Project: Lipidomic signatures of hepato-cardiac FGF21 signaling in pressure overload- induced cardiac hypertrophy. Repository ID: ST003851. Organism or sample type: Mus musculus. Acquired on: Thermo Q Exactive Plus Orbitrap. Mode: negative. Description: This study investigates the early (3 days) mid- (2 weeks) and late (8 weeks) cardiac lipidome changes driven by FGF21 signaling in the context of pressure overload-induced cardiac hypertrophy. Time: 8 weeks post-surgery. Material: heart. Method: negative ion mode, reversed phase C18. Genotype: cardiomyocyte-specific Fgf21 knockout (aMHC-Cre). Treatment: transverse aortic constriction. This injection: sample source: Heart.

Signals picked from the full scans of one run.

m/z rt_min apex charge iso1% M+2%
367.0040 16.01 6.8e4 - - -
154.0861 16.01 6.8e4 - - -
193.8147 16.01 6.8e4 - - -
557.0628 16.01 6.2e4 - - -
395.0350 16.01 6.1e4 - - -
535.0219 16.01 6.0e4 - - -
156.0654 16.04 1.4e5 - - -
639.0662 16.04 6.2e4 - - -
693.0379 16.04 6.1e4 - - -
517.0312 16.04 6.1e4 - - -
158.8918 16.05 1.7e5 - - -
175.0502 16.05 7.1e4 - - -
265.1559 16.05 6.7e4 - - -
595.0227 16.05 6.5e4 - - -
207.0768 16.05 6.3e4 - - -
491.0341 16.05 6.3e4 - - -
230.9881 16.05 6.1e4 - - -
220.1086 16.07 7.1e4 - - -
176.0706 16.08 1.5e5 - - -
319.0026 16.10 8.5e4 - - -
203.0818 16.10 6.9e4 - - -
163.8865 16.13 1.5e5 - - -
203.9402 16.15 2.7e5 - - -
230.9882 16.15 8.3e4 - - -
238.9321 16.15 8.3e4 - - -
172.8886 16.15 7.9e4 - - -
180.8894 16.15 6.0e4 - - -
629.0256 16.16 6.6e4 - - -
158.8919 16.17 2.8e5 - - -
332.9984 16.17 7.5e4 - - -
159.0552 16.21 1.7e5 - - -
215.0819 16.21 7.4e4 - - -
709.6477 16.21 7.0e4 - - -
726.6463 16.21 6.8e4 - - -
746.6160 16.22 2.1e5 - - -
582.5306 16.22 7.6e4 - - -
610.5617 16.22 7.6e4 - - -
173.0709 16.22 6.3e4 - - -
159.9776 16.25 6.0e4 - - -
176.9970 16.26 7.4e4 - - -
